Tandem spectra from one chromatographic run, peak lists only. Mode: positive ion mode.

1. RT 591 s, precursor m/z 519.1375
101.101[14]
142.071[15]
149.045[78]
163.061[32]
263.770[13]
274.873[15]
281.051[100]
297.045[25]
299.062[65]
314.121[17]
343.146[16]
344.974[35]
357.143[24]
371.182[19]
415.036[48]
465.463[16]

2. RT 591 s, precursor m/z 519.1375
221.106[1]
262.205[1]
281.026[56]
281.954[1]
297.034[2]
299.022[17]
359.192[1]
415.101[4]
429.147[1]
443.323[1]
459.106[3]
461.173[3]
483.705[1]
500.567[5]
501.473[11]
502.390[8]
503.103[100]
508.002[2]

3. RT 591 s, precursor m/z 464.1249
112.991[67]
123.115[72]
127.122[72]
197.110[62]
212.812[72]
256.887[69]
308.713[65]
315.911[64]
328.831[100]
335.265[70]
344.134[94]

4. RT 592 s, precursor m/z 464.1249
171.160[12]
223.157[19]
239.119[15]
329.142[13]
376.312[15]
379.181[26]
387.072[17]
401.165[18]
403.245[21]
404.173[20]
405.423[15]
427.502[18]
428.377[12]
429.178[12]
445.371[100]
446.370[96]
447.209[100]
455.671[18]

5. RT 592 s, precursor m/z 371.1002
133.086[2]
147.065[1]
147.116[1]
148.174[1]
149.045[11]
151.042[3]
209.080[2]
227.994[1]
255.118[1]
266.999[61]
268.978[3]
281.051[13]
283.047[2]
285.009[100]
299.061[6]
301.061[2]
339.037[3]
355.070[93]

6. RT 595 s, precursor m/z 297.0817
94.085[3]
129.094[3]
129.959[3]
200.112[2]
200.125[2]
239.892[2]
270.966[2]
279.233[5]
281.051[100]

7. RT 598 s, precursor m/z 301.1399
153.118[2]
159.125[1]
164.939[2]
171.073[1]
177.160[1]
179.151[2]
187.845[1]
196.122[4]
211.087[1]
240.238[100]
241.058[7]
242.197[3]
259.172[3]
265.314[2]
269.097[1]
283.231[7]
284.194[7]
285.256[12]

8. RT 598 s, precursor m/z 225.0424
99.043[6]
105.033[13]
118.136[6]
122.106[7]
133.894[6]
166.957[19]
209.029[100]
211.009[14]
211.049[7]

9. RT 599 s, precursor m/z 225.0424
109.133[5]
111.044[4]
114.872[6]
124.036[6]
124.931[4]
137.102[10]
155.086[5]
165.124[13]
179.169[14]
181.194[3]
183.074[4]
189.134[9]
192.927[5]
207.058[55]
207.875[13]
209.073[100]
209.934[3]
210.886[17]

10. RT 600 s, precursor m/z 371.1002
91.058[1]
147.065[5]
149.045[18]
150.043[2]
151.042[7]
167.056[3]
266.999[60]
268.977[3]
281.051[13]
283.048[9]
285.009[100]
299.061[8]
301.060[6]
339.038[5]
355.069[86]

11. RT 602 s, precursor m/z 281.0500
83.023[7]
105.029[12]
121.089[5]
151.135[8]
155.111[8]
175.005[8]
197.132[12]
206.102[27]
207.098[51]
219.020[6]
221.255[14]
223.048[7]
235.223[7]
239.122[11]
245.157[25]
253.257[6]
263.164[100]
264.170[6]

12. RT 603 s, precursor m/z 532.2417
345.229[17]
346.131[21]
371.108[56]
395.824[15]
402.214[14]
447.085[38]
469.252[14]
472.237[27]
473.677[17]
474.926[17]
486.443[23]
490.994[15]
497.321[13]
513.852[17]
514.482[100]
515.349[43]
516.179[13]
523.820[13]

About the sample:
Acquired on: LTQ Velos ETD
Study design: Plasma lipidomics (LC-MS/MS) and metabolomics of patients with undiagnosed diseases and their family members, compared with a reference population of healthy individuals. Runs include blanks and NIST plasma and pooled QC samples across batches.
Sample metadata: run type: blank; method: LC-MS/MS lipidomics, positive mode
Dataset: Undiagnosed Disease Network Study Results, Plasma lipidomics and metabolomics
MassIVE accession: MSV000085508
